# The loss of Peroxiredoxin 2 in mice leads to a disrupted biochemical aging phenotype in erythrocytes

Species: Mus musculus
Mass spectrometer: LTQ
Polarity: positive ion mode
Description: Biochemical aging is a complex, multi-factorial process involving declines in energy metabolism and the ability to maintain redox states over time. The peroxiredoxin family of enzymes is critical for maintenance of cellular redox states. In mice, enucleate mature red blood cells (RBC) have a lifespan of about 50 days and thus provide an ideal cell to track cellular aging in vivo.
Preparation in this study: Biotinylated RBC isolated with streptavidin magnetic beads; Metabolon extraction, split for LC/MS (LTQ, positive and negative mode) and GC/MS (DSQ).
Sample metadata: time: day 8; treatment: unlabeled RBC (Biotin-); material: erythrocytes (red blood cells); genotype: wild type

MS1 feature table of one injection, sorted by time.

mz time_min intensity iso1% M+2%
552.0 4.70 2.4e4 - -
685.1 4.70 2.2e4 - -
681.4 4.70 2.0e4 - -
694.8 4.70 1.9e4 - -
404.1 4.70 1.8e4 - -
679.9 4.70 1.8e4 - -
435.5 4.70 1.2e4 - -
697.9 4.70 1.2e4 - -
545.4 4.70 1.2e4 - -
559.9 4.71 5.4e4 55 -
694.0 4.71 3.8e4 36 -
405.2 4.71 1.2e4 - -
581.0 4.71 1.2e4 - -
567.8 4.71 7.1e4 59 -
315.1 4.71 6.4e4 - -
564.3 4.71 4.2e4 - -
700.9 4.71 4.0e4 30 -
705.2 4.71 4.0e4 - -
412.5 4.71 2.6e4 - -
550.3 4.71 2.3e4 - -
569.4 4.71 2.3e4 - -
711.6 4.71 1.8e4 - -
553.7 4.71 1.5e4 - -
558.4 4.71 1.4e4 - -
578.4 4.72 9.0e4 24 -
548.2 4.72 7.7e4 - -
716.1 4.72 4.1e4 53 -
573.0 4.72 3.0e4 - -
343.3 4.72 2.3e4 - -
461.3 4.72 1.8e4 46 -
707.6 4.72 1.6e4 - -
440.1 4.73 8.0e4 30 -
586.3 4.73 6.6e4 60 -
445.3 4.73 4.8e4 38 19
722.8 4.73 3.9e4 34 -
580.1 4.73 3.8e4 - -
592.0 4.73 1.9e4 - -
422.9 4.73 1.9e4 - -
562.7 4.73 1.6e4 - -
720.1 4.73 1.4e4 70 -
439.3 4.73 1.3e4 - -
738.1 4.74 6.7e4 - -
587.2 4.74 6.3e4 47 -
584.0 4.74 4.0e4 - -
590.5 4.74 3.2e4 - -
582.0 4.74 2.9e4 - -
138.2 4.74 2.3e4 - -
591.2 4.74 2.0e4 - -
718.6 4.74 1.6e4 - -
735.5 4.74 1.4e4 - -
736.5 4.74 1.4e4 - -
589.9 4.74 1.1e4 - -
599.5 4.74 4.6e4 - -
744.8 4.74 3.9e4 - -
740.6 4.74 3.7e4 - -
750.5 4.74 3.6e4 - -
579.8 4.74 3.4e4 - -
755.7 4.74 3.3e4 - -
589.3 4.74 3.2e4 - -
593.6 4.74 1.6e4 - -
484.2 4.75 8.5e4 29 9
604.9 4.75 7.1e4 47 -
760.1 4.75 6.4e4 78 -
489.3 4.75 5.4e4 42 9
598.1 4.75 4.4e4 - -
751.5 4.75 2.9e4 - -
506.3 4.75 1.9e4 - -
754.5 4.75 1.7e4 - -
757.4 4.75 1.6e4 - -
747.4 4.75 1.5e4 - -
467.1 4.75 1.5e4 - -
753.6 4.75 1.4e4 - -
729.9 4.75 1.3e4 - -
771.2 4.76 9.1e4 66 -
611.3 4.76 7.2e4 - -
608.3 4.76 5.3e4 - -
610.0 4.76 5.1e4 - -
614.6 4.76 3.3e4 - -
601.7 4.76 2.3e4 - -
767.8 4.76 1.6e4 - -
764.2 4.76 1.6e4 - -
347.2 4.76 1.1e4 - -
782.2 4.76 8.3e4 - -
626.2 4.76 7.4e4 - -
607.0 4.76 4.3e4 - -
758.3 4.76 4.0e4 - -
778.1 4.76 3.9e4 - -
522.4 4.76 2.8e4 - -
523.4 4.76 1.7e4 - -
519.0 4.76 1.2e4 - -
793.2 4.77 8.5e4 58 -
624.4 4.77 7.2e4 - -
533.4 4.77 5.7e4 - -
627.9 4.77 5.5e4 - -
619.2 4.77 5.3e4 - -
527.6 4.77 5.1e4 - -
625.6 4.77 5.1e4 - -
520.4 4.77 3.7e4 - -
788.9 4.77 3.6e4 - -
785.4 4.77 2.4e4 - -
524.0 4.77 2.2e4 - -
521.7 4.77 2.1e4 - -
510.7 4.77 1.5e4 - -
511.7 4.77 1.5e4 - -
800.5 4.77 1.4e4 - -
514.2 4.77 1.3e4 - -
517.7 4.77 1.3e4 - -
320.2 4.77 1.2e4 - -
652.1 4.78 9.0e4 - -
633.2 4.78 8.4e4 62 -
634.8 4.78 7.9e4 - -
804.2 4.78 7.3e4 - -
525.1 4.78 3.7e4 49 -
360.3 4.78 1.5e4 - -
796.6 4.78 1.3e4 - -
377.2 4.78 1.2e4 - -
544.0 4.78 8.7e4 32 -
642.2 4.78 8.6e4 - -
810.9 4.78 8.4e4 - -
645.6 4.78 8.0e4 - -
307.1 4.78 6.8e4 - -
805.6 4.78 6.6e4 32 -
539.5 4.78 5.9e4 47 -
554.9 4.78 3.8e4 - -
230.1 4.78 3.7e4 - -
260.1 4.78 3.5e4 - -
532.6 4.78 3.3e4 - -
409.9 4.78 2.5e4 - -
807.3 4.78 2.5e4 - -
361.2 4.78 1.1e4 - -
654.5 4.79 7.3e4 - -
546.9 4.79 6.4e4 - -
655.0 4.79 5.2e4 - -
822.3 4.79 4.9e4 - -
813.3 4.79 3.5e4 - -
553.0 4.79 3.1e4 - -
334.3 4.79 1.7e4 - -
290.3 4.79 1.6e4 - -
122.4 4.79 1.3e4 - -
367.3 4.79 1.3e4 - -
365.1 4.79 1.1e4 - -
659.8 4.80 8.5e4 - -
837.4 4.80 8.3e4 84 -
663.2 4.80 7.3e4 - -
671.1 4.80 7.2e4 - -
411.8 4.80 6.9e4 - -
836.9 4.80 6.0e4 - -
562.6 4.80 5.5e4 - -
554.0 4.80 5.4e4 - -
844.0 4.80 4.8e4 - -
824.5 4.80 4.1e4 - -
552.4 4.80 3.4e4 - -
251.1 4.80 2.7e4 - -
577.4 4.80 7.6e4 - -
849.2 4.80 5.6e4 - -
835.4 4.80 4.1e4 - -
439.1 4.80 2.2e4 - -
831.0 4.80 1.5e4 - -
834.6 4.80 1.2e4 - -
694.9 4.81 9.4e4 - -
677.3 4.81 9.2e4 - -
577.7 4.81 9.0e4 - -
680.4 4.81 8.8e4 - -
581.5 4.81 8.6e4 - -
699.0 4.81 6.6e4 - -
576.8 4.81 6.5e4 - -
574.9 4.81 6.3e4 - -
272.1 4.81 6.0e4 - -
266.3 4.81 3.7e4 - -
877.6 4.81 3.3e4 71 -
847.1 4.81 1.4e4 - -
389.2 4.81 1.2e4 - -
703.4 4.82 7.7e4 - -
870.3 4.82 6.4e4 - -
596.2 4.82 6.3e4 - -
582.4 4.82 5.4e4 - -
585.1 4.82 4.4e4 - -
810.4 4.82 2.8e4 - -
450.1 4.82 2.4e4 - -
890.5 4.82 1.6e4 - -
698.2 4.82 8.4e4 - -
903.3 4.82 7.2e4 - -
904.7 4.82 7.0e4 - -
703.8 4.82 6.6e4 - -
729.1 4.82 6.5e4 - -
730.0 4.82 5.7e4 - -
894.5 4.82 5.7e4 - -
711.7 4.82 2.6e4 - -
369.4 4.82 2.4e4 - -
899.3 4.82 2.0e4 - -
896.9 4.82 1.7e4 - -
898.5 4.82 1.7e4 - -
375.3 4.82 1.1e4 - -
731.5 4.83 8.8e4 72 -
621.4 4.83 8.7e4 - -
724.7 4.83 8.0e4 63 -
716.0 4.83 7.6e4 - -
749.0 4.83 7.5e4 - -
914.4 4.83 7.0e4 - -
721.4 4.83 6.7e4 - -
